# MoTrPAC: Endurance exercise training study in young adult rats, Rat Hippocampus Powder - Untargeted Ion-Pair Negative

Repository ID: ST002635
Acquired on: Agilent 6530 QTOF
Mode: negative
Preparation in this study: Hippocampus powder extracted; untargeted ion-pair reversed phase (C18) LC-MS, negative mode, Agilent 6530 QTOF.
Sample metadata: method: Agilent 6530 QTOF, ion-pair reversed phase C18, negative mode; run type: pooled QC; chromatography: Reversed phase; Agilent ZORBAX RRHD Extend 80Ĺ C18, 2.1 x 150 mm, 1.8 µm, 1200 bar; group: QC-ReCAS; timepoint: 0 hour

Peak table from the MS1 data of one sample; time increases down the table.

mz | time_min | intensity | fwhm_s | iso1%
1053.597 | 16.15 | 6.4e2 | 6 | -
1060.545 | 16.15 | 6.2e2 | 7 | -
873.117 | 16.15 | 5.6e2 | 5 | -
465.156 | 16.16 | 1.9e3 | 12 | -
429.210 | 16.16 | 1.6e3 | 7 | -
945.712 | 16.16 | 1.5e3 | 7 | 58
413.267 | 16.16 | 1.5e3 | 9 | -
531.236 | 16.16 | 1.5e3 | 10 | -
1190.853 | 16.16 | 1.5e3 | 7 | 107
612.546 | 16.16 | 1.4e3 | 21 | -
621.159 | 16.16 | 1.1e3 | 12 | -
730.469 | 16.16 | 9.6e2 | 16 | -
1193.827 | 16.16 | 9.4e2 | 10 | -
697.214 | 16.16 | 9.2e2 | 15 | -
916.474 | 16.16 | 8.8e2 | 5 | -
830.630 | 16.16 | 7.7e2 | 7 | -
684.419 | 16.16 | 7.5e2 | 7 | -
648.469 | 16.18 | 1.7e3 | 11 | 62
1193.959 | 16.18 | 1.7e3 | 9 | 68
720.480 | 16.18 | 1.6e3 | 7 | 58
867.730 | 16.18 | 1.6e3 | 8 | 83
950.884 | 16.18 | 1.6e3 | 20 | 58
983.817 | 16.18 | 1.5e3 | 14 | 54
802.482 | 16.18 | 1.2e3 | 7 | -
1021.745 | 16.18 | 1.1e3 | 5 | 72
950.732 | 16.18 | 9.6e2 | 6 | -
381.174 | 16.18 | 9.1e2 | 6 | -
532.436 | 16.18 | 8.9e2 | 12 | -
1141.681 | 16.18 | 8.7e2 | 5 | -
727.494 | 16.18 | 7.6e2 | 10 | -
1138.701 | 16.18 | 7.4e2 | 12 | 73
616.213 | 16.18 | 6.8e2 | 8 | -
619.188 | 16.18 | 6.6e2 | 11 | -
691.264 | 16.18 | 5.5e2 | 9 | -
645.493 | 16.20 | 2.0e3 | 13 | -
612.236 | 16.20 | 2.0e3 | 15 | 38
831.497 | 16.20 | 2.0e3 | 6 | 60
1056.707 | 16.20 | 1.9e3 | 7 | 67
922.426 | 16.20 | 1.8e3 | 8 | 43
754.671 | 16.20 | 1.5e3 | 8 | -
416.243 | 16.20 | 1.5e3 | 12 | -
968.617 | 16.20 | 1.3e3 | 8 | -
703.162 | 16.20 | 1.1e3 | 12 | -
776.583 | 16.20 | 8.8e2 | 13 | -
841.423 | 16.20 | 8.4e2 | 10 | -
1007.400 | 16.20 | 7.9e2 | 9 | -
793.586 | 16.20 | 7.7e2 | 11 | -
920.450 | 16.20 | 7.7e2 | 7 | -
728.500 | 16.20 | 6.8e2 | 4 | -
536.182 | 16.21 | 1.8e3 | 12 | -
975.704 | 16.21 | 1.6e3 | 6 | -
925.394 | 16.21 | 8.1e2 | 10 | -
694.238 | 16.21 | 7.5e2 | 18 | -
621.559 | 16.21 | 6.6e2 | 11 | -
430.213 | 16.21 | 6.4e2 | 6 | -
615.404 | 16.21 | 5.9e2 | 8 | -
731.471 | 16.21 | 5.6e2 | 9 | -
618.185 | 16.23 | 2.2e3 | 12 | -
609.262 | 16.23 | 1.3e3 | 14 | -
700.188 | 16.23 | 1.1e3 | 10 | -
682.421 | 16.23 | 9.5e2 | 10 | -
590.388 | 16.23 | 9.1e2 | 16 | -
679.445 | 16.23 | 8.7e2 | 8 | -
424.192 | 16.23 | 5.9e2 | 9 | -
1028.859 | 16.25 | 1.1e3 | 13 | -
535.412 | 16.25 | 9.8e2 | 18 | -
645.450 | 16.25 | 8.0e2 | 7 | -
755.674 | 16.25 | 7.6e2 | 10 | -
706.136 | 16.25 | 6.7e2 | 13 | -
647.497 | 16.25 | 6.5e2 | 11 | -
1004.001 | 16.25 | 6.3e2 | 12 | -
974.178 | 16.26 | 1.1e3 | 8 | -
545.286 | 16.26 | 9.9e2 | 16 | -
768.551 | 16.26 | 8.2e2 | 6 | 78
450.234 | 16.26 | 6.7e2 | 15 | -
785.166 | 16.26 | 5.9e2 | 9 | -
846.553 | 16.26 | 5.6e2 | 12 | -
549.293 | 16.28 | 1.7e3 | 10 | 37
804.224 | 16.28 | 1.5e3 | 5 | -
719.246 | 16.28 | 1.3e3 | 9 | -
1059.161 | 16.28 | 8.1e2 | 8 | -
949.881 | 16.30 | 2.4e3 | 21 | -
634.271 | 16.30 | 1.8e3 | 5 | 22
1027.858 | 16.30 | 1.2e3 | 14 | -
426.236 | 16.30 | 9.6e2 | 12 | -
889.207 | 16.30 | 7.9e2 | 8 | -
1010.841 | 16.30 | 7.7e2 | 19 | -
913.767 | 16.30 | 7.3e2 | 34 | -
484.278 | 16.30 | 6.7e2 | 9 | -
1174.958 | 16.30 | 5.6e2 | 12 | -
578.347 | 16.31 | 1.2e3 | 7 | 54
491.326 | 16.31 | 8.1e2 | 10 | -
919.022 | 16.31 | 7.9e2 | 8 | 52
907.531 | 16.31 | 6.2e2 | 7 | -
551.503 | 16.33 | 2.2e3 | 7 | 56
786.495 | 16.33 | 7.6e2 | 25 | -
504.217 | 16.33 | 6.9e2 | 5 | -
990.985 | 16.33 | 6.6e2 | 20 | -
1080.948 | 16.33 | 6.0e2 | 9 | -
339.203 | 16.33 | 5.9e2 | 5 | -
492.318 | 16.35 | 1.7e3 | 10 | -
623.350 | 16.35 | 1.2e3 | 7 | -
1066.934 | 16.35 | 6.8e2 | 34 | -
874.510 | 16.35 | 6.0e2 | 5 | -
935.531 | 16.36 | 1.3e3 | 11 | -
445.367 | 16.36 | 8.9e2 | 5 | -
327.197 | 16.36 | 7.3e2 | 27 | -
665.094 | 16.36 | 6.8e2 | 37 | -
998.744 | 16.38 | 7.9e2 | 20 | -
508.238 | 16.38 | 7.5e2 | 18 | -
781.079 | 16.38 | 6.8e2 | 18 | -
812.579 | 16.38 | 5.8e2 | 8 | -
604.363 | 16.40 | 1.6e3 | 7 | -
696.479 | 16.40 | 1.5e3 | 5 | -
390.309 | 16.40 | 7.6e2 | 7 | -
1083.721 | 16.40 | 7.6e2 | 31 | -
876.545 | 16.40 | 7.5e2 | 13 | -
622.561 | 16.40 | 7.4e2 | 8 | -
872.565 | 16.40 | 6.8e2 | 5 | -
830.626 | 16.41 | 1.3e3 | 7 | 62
569.360 | 16.41 | 1.1e3 | 15 | -
693.506 | 16.41 | 9.3e2 | 7 | -
1009.835 | 16.41 | 7.9e2 | 20 | -
915.737 | 16.41 | 7.6e2 | 5 | -
559.224 | 16.41 | 7.3e2 | 12 | -
637.520 | 16.43 | 1.7e3 | 5 | 43
477.219 | 16.43 | 1.1e3 | 7 | -
467.288 | 16.43 | 9.4e2 | 13 | -
386.327 | 16.43 | 7.8e2 | 7 | -
615.536 | 16.43 | 7.8e2 | 5 | -
1080.949 | 16.43 | 5.8e2 | 8 | -
443.250 | 16.43 | 5.7e2 | 6 | -
474.246 | 16.45 | 1.9e3 | 7 | -
976.899 | 16.45 | 9.9e2 | 10 | -
995.972 | 16.45 | 8.1e2 | 24 | -
906.010 | 16.45 | 7.6e2 | 26 | -
697.482 | 16.45 | 7.4e2 | 7 | -
1168.700 | 16.45 | 7.1e2 | 39 | -
975.900 | 16.45 | 6.8e2 | 12 | -
1194.209 | 16.45 | 6.0e2 | 10 | -
913.581 | 16.46 | 1.1e3 | 9 | 79
684.345 | 16.46 | 8.8e2 | 9 | -
867.588 | 16.46 | 8.3e2 | 9 | -
496.315 | 16.46 | 7.8e2 | 12 | -
506.248 | 16.46 | 6.8e2 | 6 | -
770.498 | 16.46 | 6.6e2 | 14 | -
821.031 | 16.46 | 6.3e2 | 11 | -
399.320 | 16.46 | 5.6e2 | 13 | -
596.394 | 16.48 | 1.8e3 | 16 | 53
599.504 | 16.48 | 1.1e3 | 6 | -
1088.974 | 16.48 | 7.0e2 | 20 | -
963.545 | 16.48 | 6.6e2 | 14 | -
539.507 | 16.50 | 7.8e2 | 7 | -
854.300 | 16.50 | 7.7e2 | 14 | -
952.515 | 16.50 | 7.1e2 | 13 | -
826.011 | 16.50 | 6.7e2 | 12 | -
468.286 | 16.50 | 6.5e2 | 22 | -
862.510 | 16.50 | 6.3e2 | 4 | -
1109.230 | 16.50 | 6.1e2 | 7 | -
590.390 | 16.50 | 5.9e2 | 9 | -
908.547 | 16.50 | 5.8e2 | 8 | -
436.229 | 16.51 | 1.8e3 | 6 | -
864.564 | 16.51 | 1.2e3 | 12 | -
847.562 | 16.51 | 1.0e3 | 8 | -
1165.926 | 16.51 | 6.3e2 | 23 | -
439.203 | 16.51 | 5.8e2 | 5 | -
938.884 | 16.53 | 9.6e2 | 6 | -
971.815 | 16.53 | 9.5e2 | 7 | -
554.007 | 16.53 | 8.0e2 | 10 | -
339.199 | 16.53 | 6.5e2 | 9 | -
937.881 | 16.53 | 6.2e2 | 9 | -
130.945 | 16.53 | 6.1e2 | 10 | -
518.232 | 16.53 | 6.1e2 | 4 | -
812.599 | 16.53 | 6.0e2 | 17 | -
325.185 | 16.55 | 2.3e3 | 22 | -
571.854 | 16.55 | 2.0e3 | 78 | -
867.540 | 16.55 | 1.9e3 | 13 | -
741.455 | 16.55 | 1.3e3 | 10 | 65
938.583 | 16.55 | 1.2e3 | 7 | -
743.657 | 16.55 | 6.2e2 | 7 | -
873.568 | 16.55 | 5.9e2 | 15 | -
1038.020 | 16.56 | 1.5e3 | 39 | -
933.537 | 16.56 | 1.4e3 | 44 | -
828.507 | 16.56 | 1.1e3 | 12 | -
891.535 | 16.56 | 9.5e2 | 25 | -
733.553 | 16.56 | 7.4e2 | 6 | -
951.560 | 16.56 | 6.1e2 | 12 | -
580.116 | 16.56 | 6.1e2 | 23 | -
494.330 | 16.58 | 1.5e3 | 13 | -
782.549 | 16.58 | 6.7e2 | 7 | -
459.328 | 16.60 | 9.8e2 | 6 | -
963.536 | 16.60 | 9.5e2 | 5 | -
410.161 | 16.60 | 8.3e2 | 23 | -
1077.143 | 16.60 | 7.9e2 | 33 | -
637.062 | 16.60 | 7.5e2 | 10 | -
636.007 | 16.60 | 6.3e2 | 12 | -
295.264 | 16.61 | 1.9e3 | 7 | -
848.561 | 16.61 | 1.7e3 | 41 | -
748.488 | 16.61 | 1.3e3 | 13 | -
566.101 | 16.61 | 9.3e2 | 17 | -
